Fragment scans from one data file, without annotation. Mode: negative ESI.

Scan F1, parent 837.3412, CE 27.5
121.030 (999), 269.067 (163), 73.030 (30)

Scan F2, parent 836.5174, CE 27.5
61.988 (999)

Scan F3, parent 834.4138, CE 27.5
61.988 (999)

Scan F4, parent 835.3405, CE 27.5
108.022 (999), 419.099 (662), 152.012 (609), 109.030 (183), 153.020 (180), 121.030 (54), 420.104 (21)

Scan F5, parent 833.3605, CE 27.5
121.030 (999), 417.120 (180)

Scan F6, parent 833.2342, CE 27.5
434.101 (999), 167.035 (223), 121.030 (186), 209.118 (85), 59.014 (75), 135.009 (67), 91.019 (52), 173.045 (52), 191.056 (50), 739.390 (49), 240.867 (46), 71.014 (37), 268.154 (37), 85.946 (36)

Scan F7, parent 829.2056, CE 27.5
88.988 (999), 60.993 (200), 145.029 (66)

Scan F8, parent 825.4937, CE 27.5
711.135 (999), 197.503 (996), 180.658 (924), 60.254 (839), 152.351 (823), 240.742 (821), 102.993 (773), 70.161 (762), 77.552 (752), 57.390 (702), 61.478 (673)

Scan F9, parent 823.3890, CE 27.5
209.119 (999), 171.103 (144), 207.102 (144), 510.069 (144), 450.770 (139), 61.988 (125), 458.114 (125), 196.980 (121), 199.097 (119), 108.023 (114), 629.778 (112), 92.107 (109), 368.384 (109)

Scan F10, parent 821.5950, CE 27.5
469.333 (999)

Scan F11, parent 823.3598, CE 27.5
116.929 (999), 115.921 (631), 99.926 (558), 823.355 (183), 277.219 (161), 281.248 (91), 787.342 (86), 71.014 (58), 318.004 (53), 438.809 (45), 63.017 (44), 92.939 (37)

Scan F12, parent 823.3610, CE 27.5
116.929 (999), 115.921 (669), 99.926 (528), 823.351 (269), 787.338 (178), 78.959 (151), 209.118 (72), 277.218 (70), 100.934 (66), 497.112 (56), 179.892 (50), 152.997 (48), 439.019 (37), 752.611 (35), 126.949 (34), 559.087 (32), 462.408 (31), 61.988 (28), 132.117 (28), 303.325 (28)

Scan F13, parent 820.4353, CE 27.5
61.988 (999)

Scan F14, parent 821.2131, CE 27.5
145.030 (999), 117.035 (350), 59.014 (76), 80.917 (28), 739.206 (24)

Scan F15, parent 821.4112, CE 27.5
61.988 (999), 59.014 (245), 806.431 (229), 708.636 (203), 211.105 (196), 81.910 (157), 77.912 (149)

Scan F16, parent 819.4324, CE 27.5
719.397 (999), 421.094 (719), 223.200 (698), 179.843 (689), 396.472 (670), 411.199 (636), 103.965 (582), 212.047 (575), 87.912 (544)

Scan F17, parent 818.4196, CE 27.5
61.988 (999), 209.119 (27)

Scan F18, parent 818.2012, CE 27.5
161.025 (999), 133.030 (422), 61.988 (195), 59.014 (110), 755.206 (53), 132.022 (30)

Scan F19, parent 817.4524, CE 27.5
817.454 (999), 61.988 (514), 71.014 (70), 137.026 (56), 465.754 (56), 323.872 (51), 192.116 (44)

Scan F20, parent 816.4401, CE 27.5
61.988 (999)

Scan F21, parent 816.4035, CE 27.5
61.988 (999)

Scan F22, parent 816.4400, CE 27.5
61.988 (999)

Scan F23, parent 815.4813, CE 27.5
209.119 (999), 277.218 (835), 227.129 (91), 253.093 (59), 59.014 (57), 83.050 (47), 163.113 (40), 101.024 (30), 71.014 (28), 165.129 (27), 89.025 (24), 445.210 (24), 113.025 (23), 235.082 (22)

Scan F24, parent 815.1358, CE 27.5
116.929 (999), 99.926 (113), 175.025 (44), 115.004 (39), 59.014 (32), 73.030 (32), 145.030 (29), 87.009 (28), 117.020 (28), 61.988 (24), 71.014 (23)

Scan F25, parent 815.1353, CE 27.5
116.929 (999), 99.926 (110), 117.019 (37), 73.029 (25), 145.030 (24)

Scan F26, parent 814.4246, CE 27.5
61.988 (999)

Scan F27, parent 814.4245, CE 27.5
61.988 (999)

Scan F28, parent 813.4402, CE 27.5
61.988 (999)

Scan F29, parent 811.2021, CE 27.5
121.030 (999), 423.086 (192), 88.988 (67), 59.014 (35), 92.101 (33), 209.119 (33), 61.988 (26), 135.046 (23), 301.049 (21), 93.034 (20), 191.057 (20)

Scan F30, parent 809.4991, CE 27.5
663.486 (999), 427.893 (789), 694.766 (786), 305.958 (765), 156.817 (763), 395.318 (749), 143.040 (680)

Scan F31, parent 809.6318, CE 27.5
455.354 (999), 456.359 (23)

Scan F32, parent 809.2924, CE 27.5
116.929 (999), 99.926 (101)

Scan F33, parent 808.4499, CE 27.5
82.954 (999), 209.119 (750), 277.218 (348), 84.009 (344), 92.101 (95), 84.951 (94), 61.988 (62), 215.125 (50), 78.959 (49), 513.202 (49), 59.014 (41), 241.150 (40), 551.102 (40), 120.834 (39)

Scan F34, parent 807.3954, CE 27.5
209.118 (999), 307.193 (243), 289.182 (234), 387.749 (126), 101.025 (116), 59.014 (112), 213.011 (112)

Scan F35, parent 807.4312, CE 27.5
487.342 (999), 807.429 (599), 488.348 (567), 193.030 (565), 513.204 (545), 234.902 (500), 82.059 (487), 56.945 (447), 98.112 (435)

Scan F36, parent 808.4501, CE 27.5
82.954 (999), 277.218 (619), 84.009 (490), 209.119 (412), 92.107 (82), 84.952 (79), 450.778 (49), 289.316 (45), 59.014 (38)

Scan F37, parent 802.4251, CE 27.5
61.988 (999)

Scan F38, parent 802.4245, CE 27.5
61.988 (999), 739.427 (88), 277.218 (87)

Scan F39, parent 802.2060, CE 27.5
61.988 (999), 145.030 (69), 117.035 (26)

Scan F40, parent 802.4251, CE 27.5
61.988 (999)

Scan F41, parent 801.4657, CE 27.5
277.218 (999), 209.119 (739), 201.114 (373), 253.094 (114), 227.129 (88), 59.014 (64), 71.014 (39), 101.024 (37), 235.083 (37), 83.050 (36), 127.113 (33), 61.988 (31), 89.025 (30), 513.307 (28), 113.025 (27), 163.113 (26), 445.208 (23), 278.222 (21)

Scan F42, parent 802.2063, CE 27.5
61.988 (999), 145.030 (107), 117.035 (47), 121.030 (36), 59.014 (29)

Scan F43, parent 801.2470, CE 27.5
191.056 (999), 353.088 (136), 85.030 (63), 161.025 (28), 93.035 (25)

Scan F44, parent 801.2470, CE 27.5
191.056 (999), 353.088 (135), 85.030 (67), 161.025 (27), 93.035 (24), 133.030 (20)

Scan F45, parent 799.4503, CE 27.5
209.119 (999), 293.212 (302), 227.129 (99), 253.093 (76), 275.202 (53), 59.014 (49), 83.050 (43), 80.027 (29), 163.113 (23), 171.103 (22)

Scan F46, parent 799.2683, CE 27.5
121.030 (999), 135.045 (258), 325.094 (78), 163.040 (48), 85.030 (43), 59.014 (41), 71.014 (39), 191.056 (34), 87.009 (24), 113.025 (20)

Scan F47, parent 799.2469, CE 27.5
133.066 (999), 121.030 (985), 417.120 (149), 59.014 (27), 132.058 (22)

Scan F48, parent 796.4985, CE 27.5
255.234 (999), 209.119 (902), 704.453 (574), 241.145 (387), 78.959 (372), 722.462 (372), 59.014 (146), 152.996 (96), 61.989 (60), 223.135 (60), 168.043 (50), 224.071 (50), 226.122 (47), 619.365 (47), 125.001 (42), 163.113 (41), 227.130 (40), 181.123 (39), 83.014 (38), 255.207 (33), 165.129 (31), 92.022 (29)

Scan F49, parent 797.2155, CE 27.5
161.025 (999), 133.030 (576), 61.988 (99), 59.014 (86), 797.215 (71), 121.030 (55), 132.022 (52), 501.326 (31)

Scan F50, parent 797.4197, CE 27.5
209.119 (999), 96.960 (140), 227.129 (85), 121.030 (71), 98.956 (65), 145.030 (40), 445.207 (39), 83.050 (37), 163.113 (34), 253.093 (33), 59.014 (25), 71.014 (25), 165.128 (24)

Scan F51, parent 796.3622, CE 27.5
61.988 (999), 517.320 (38), 92.101 (29)

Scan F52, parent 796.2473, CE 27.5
175.040 (999), 160.017 (830), 470.147 (751), 134.038 (191), 193.051 (158), 132.022 (116), 71.014 (47), 161.046 (38), 337.094 (36), 149.061 (33), 121.030 (30), 113.025 (29), 61.989 (27), 101.025 (27), 471.153 (25), 85.030 (24), 574.172 (23), 92.105 (22), 59.014 (21)

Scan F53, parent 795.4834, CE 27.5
80.944 (999), 150.868 (985), 105.525 (963), 67.247 (878), 65.914 (795), 55.714 (748)

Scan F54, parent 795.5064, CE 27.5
221.155 (999), 236.106 (648), 220.147 (477), 293.176 (429), 192.116 (72), 71.014 (54), 205.124 (38), 177.092 (37), 218.095 (25)

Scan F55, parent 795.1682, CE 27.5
96.960 (999), 145.030 (84), 117.035 (30), 61.988 (28), 78.959 (25), 79.957 (24)

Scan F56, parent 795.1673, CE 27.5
96.960 (999), 61.988 (235), 145.030 (78), 78.959 (55), 59.014 (36), 79.957 (30), 117.034 (24)

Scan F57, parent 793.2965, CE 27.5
116.929 (999), 99.926 (71), 116.973 (54), 114.934 (29)

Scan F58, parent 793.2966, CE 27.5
116.929 (999), 99.926 (68), 117.019 (44), 73.029 (29)

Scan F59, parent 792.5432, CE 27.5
487.345 (999), 469.333 (105)

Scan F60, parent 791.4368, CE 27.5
277.219 (999), 78.959 (721), 209.118 (721), 152.996 (497), 555.257 (162), 327.217 (145), 196.895 (123), 227.130 (101), 179.892 (92), 171.103 (91), 115.921 (85), 253.217 (81), 520.062 (79), 61.989 (72), 318.376 (71), 83.116 (67)

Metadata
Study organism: Prunus persica
MS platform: Q Exactive
Study: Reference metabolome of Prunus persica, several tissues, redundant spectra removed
